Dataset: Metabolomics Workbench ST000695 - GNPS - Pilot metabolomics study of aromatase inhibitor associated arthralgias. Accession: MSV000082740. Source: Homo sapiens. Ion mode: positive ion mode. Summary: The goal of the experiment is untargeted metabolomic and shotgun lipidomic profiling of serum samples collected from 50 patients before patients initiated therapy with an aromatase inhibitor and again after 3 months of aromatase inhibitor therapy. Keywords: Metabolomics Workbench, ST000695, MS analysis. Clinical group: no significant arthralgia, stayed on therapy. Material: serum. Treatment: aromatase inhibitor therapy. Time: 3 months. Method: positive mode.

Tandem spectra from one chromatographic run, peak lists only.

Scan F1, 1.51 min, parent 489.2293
59.0628, 32
105.0695, 5
133.0755, 2
195.0359, 13
383.1430, 3
392.3416, 3
429.1006, 6
489.2269, 100

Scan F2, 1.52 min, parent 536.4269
116.9673, 6
181.0919, 5
195.0383, 8
277.2236, 9
281.0522, 35
326.9736, 12
339.3120, 5
341.0316, 18
369.2812, 6
387.2814, 13
403.3536, 13
405.3005, 17
415.0377, 5
447.3694, 9
451.1797, 11
465.3683, 21
465.3892, 15
476.1692, 23
479.0612, 10
483.3693, 12
483.3875, 12
494.0919, 6
495.0995, 94
501.3942, 100
503.1190, 4
519.2663, 10
519.3844, 13
519.4069, 42

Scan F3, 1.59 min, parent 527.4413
59.0642, 16
87.0477, 3
89.0586, 1
119.0855, 4
327.1958, 13
328.2305, 13
467.1426, 12
482.2586, 7
527.4391, 100

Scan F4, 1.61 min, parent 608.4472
59.0527, 6
279.2337, 9
414.3370, 16
435.3314, 7
537.4360, 5
555.4304, 8
555.4627, 15
573.4598, 48
591.4592, 70
591.4818, 11
608.4455, 100

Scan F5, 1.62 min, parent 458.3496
89.0631, 8
119.0849, 8
133.0851, 7
165.0929, 7
199.1675, 10
199.1775, 7
209.1118, 14
291.2377, 13
315.1835, 52
315.2042, 5
405.3458, 8
441.2374, 8
441.3205, 91
458.3470, 100

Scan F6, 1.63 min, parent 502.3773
89.0644, 8
133.0881, 18
135.0806, 6
165.0937, 8
177.1142, 16
189.1678, 14
209.1134, 7
247.2074, 10
291.2330, 6
353.2587, 7
359.2116, 33
405.3565, 7
439.3275, 46
445.0870, 5
461.1089, 18
485.2932, 14
485.3469, 100

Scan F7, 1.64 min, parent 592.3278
104.1098, 2
119.0881, 25
133.0865, 3
195.0338, 9
279.1221, 18
279.2316, 11
279.2435, 4
413.1826, 10
446.2952, 5
495.4078, 17
512.4010, 3
518.3298, 2
521.4158, 2
533.2727, 7
534.3585, 4
547.2677, 38
547.2862, 6
547.3378, 2
557.4130, 4
557.4581, 14
575.3923, 4
592.3364, 100

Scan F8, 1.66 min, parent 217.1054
55.0575, 16
83.0521, 35
98.9751, 45
98.9840, 6
99.0419, 7
101.0598, 13
111.0418, 47
115.9640, 31
129.0529, 6
133.9773, 14
155.0714, 100
158.0109, 20
173.0815, 91
175.9866, 57
176.0276, 10
199.0997, 16

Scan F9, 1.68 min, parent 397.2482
59.0621, 45
59.0684, 24
101.0599, 6
114.1366, 4
135.0833, 7
149.0229, 60
150.0239, 24
195.0403, 9
199.1108, 5
207.1008, 7
216.9507, 71
232.9272, 12
250.0799, 24
256.9652, 56
274.9862, 10
276.9286, 6
277.0222, 26
277.2078, 32
295.0378, 3
295.2099, 27
380.2184, 53
380.2426, 8
397.2491, 100

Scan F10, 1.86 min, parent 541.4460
59.0631, 10
60.0852, 10
104.1052, 7
116.9644, 7
162.9453, 4
184.0725, 12
195.0351, 9
195.0441, 37
210.1492, 19
281.2552, 45
327.1960, 29
339.2903, 18
393.1630, 6
437.1313, 13
457.1536, 20
457.2064, 27
460.4274, 7
481.2366, 14
481.3249, 21
496.3324, 53
499.0963, 14
500.2015, 100
504.3471, 14
506.4174, 43
523.4272, 29
524.4157, 15

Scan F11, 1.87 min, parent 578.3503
59.0642, 1
119.0853, 23
133.0700, 2
195.0385, 3
228.9928, 6
235.1490, 2
237.1666, 11
297.1373, 3
309.1380, 6
377.0842, 6
399.2280, 2
413.1857, 3
433.1554, 4
435.1662, 2
435.1811, 5
474.1445, 2
491.2309, 2
491.2560, 3
533.2895, 34
543.2858, 8
561.2767, 5
578.3525, 100

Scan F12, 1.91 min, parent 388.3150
59.0629, 84
89.0592, 6
101.0616, 5
111.0443, 7
129.0553, 29
133.0867, 8
147.0650, 13
241.1797, 12
259.1878, 9
328.2152, 4
371.2309, 52
371.3166, 62
388.3145, 100

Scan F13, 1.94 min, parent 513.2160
116.9673, 4
195.0330, 18
232.9818, 20
250.9879, 20
319.1956, 23
393.1853, 5
453.1504, 8
457.1519, 87
478.4055, 4
496.4059, 5
513.2184, 100

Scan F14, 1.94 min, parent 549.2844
59.0627, 11
59.0743, 2
184.0746, 12
195.0335, 3
435.1695, 6
549.2904, 100

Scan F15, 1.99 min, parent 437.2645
59.0633, 39
167.0350, 6
183.0411, 6
195.0476, 9
229.0065, 7
230.0091, 12
231.0065, 8
256.9605, 56
274.9725, 4
319.1930, 100
337.2006, 11
377.0245, 7
377.1589, 23
377.1764, 9
377.2509, 27
378.2387, 7
379.2131, 5
420.1687, 5
437.2648, 53

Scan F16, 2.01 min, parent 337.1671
59.0642, 6
89.0577, 5
110.9741, 6
116.9664, 10
134.0868, 4
151.0935, 13
152.0980, 11
156.9773, 4
165.0172, 4
167.0348, 2
171.0013, 23
185.0092, 14
191.0119, 8
199.0292, 4
216.9478, 35
225.0406, 14
237.0389, 7
256.9655, 10
277.0756, 3
279.0951, 47
319.1922, 34
320.2829, 3
320.3309, 8
337.1683, 100

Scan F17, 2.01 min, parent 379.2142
149.0238, 6
319.1954, 100
326.2361, 7
337.2103, 13
362.2568, 4
379.2158, 12

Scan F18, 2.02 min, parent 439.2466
319.1967, 100
337.2061, 18
379.2151, 23
439.2497, 17

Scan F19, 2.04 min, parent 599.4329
59.0611, 7
109.0726, 5
179.1066, 11
195.0316, 6
219.1671, 13
319.0011, 4
319.1927, 100
337.2068, 17
372.2321, 10
435.1733, 6
470.2204, 9
477.1531, 7
479.1946, 5
497.0891, 5
498.0965, 5
526.2991, 22
531.2793, 6
539.1792, 13
593.7580, 8
599.4280, 23

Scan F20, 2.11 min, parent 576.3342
117.0686, 3
119.0854, 33
133.0627, 3
235.1485, 4
263.1282, 14
307.1204, 4
397.1949, 15
411.1769, 3
496.4059, 5
496.4271, 8
520.3321, 5
531.2703, 72
559.3892, 3
576.3320, 100

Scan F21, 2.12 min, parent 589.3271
59.0626, 11
381.1639, 1
589.3284, 100

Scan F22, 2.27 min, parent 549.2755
119.0857, 26
120.0886, 10
133.0647, 4
263.1275, 6
264.1311, 4
398.2059, 6
532.2778, 100

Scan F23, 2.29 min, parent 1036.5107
397.2042, 8
411.1785, 5
531.2737, 100
548.2987, 35
1036.5110, 22

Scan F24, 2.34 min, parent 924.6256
133.0914, 5
195.1223, 30
217.0185, 18
377.3276, 50
394.3542, 100
411.0482, 31
412.0403, 9
412.0675, 7
412.2781, 5
487.2807, 6
531.2820, 9
531.3016, 5
548.3002, 6
667.2914, 5
668.2760, 14
847.4743, 6
847.6140, 15
864.6086, 18
875.1668, 6
883.5685, 8
924.6229, 23

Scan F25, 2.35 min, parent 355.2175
295.1950, 100
313.2075, 33
331.2148, 7
355.2206, 16

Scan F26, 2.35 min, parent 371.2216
59.0644, 41
116.9663, 33
134.9759, 8
156.9753, 31
158.9944, 9
173.0085, 26
181.0532, 10
195.0303, 47
195.0422, 23
209.0876, 32
268.2591, 42
268.9488, 6
310.9784, 71
313.1640, 93
313.1782, 100
330.1917, 50
331.1780, 30

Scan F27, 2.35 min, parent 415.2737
119.0875, 5
295.1949, 100
313.2051, 24
355.2180, 25
373.2435, 4
374.2193, 4

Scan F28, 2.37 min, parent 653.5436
59.0651, 11
195.0266, 1
232.9821, 1
295.1917, 15
459.3449, 4
489.2054, 2
489.2351, 15
507.2221, 4
549.2538, 6
653.5490, 100

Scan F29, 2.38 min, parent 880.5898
119.0859, 6
350.3244, 10
397.1983, 7
411.1848, 7
531.2736, 100
548.2645, 5
548.3041, 48

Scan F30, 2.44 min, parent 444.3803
59.0630, 100
151.0961, 17
175.9165, 14
199.0724, 15
250.1832, 27
277.2109, 23
300.0250, 12
315.1787, 6
384.2828, 14
391.3565, 57
391.3703, 34
399.2425, 28
399.2602, 69
427.3082, 60
427.3914, 7
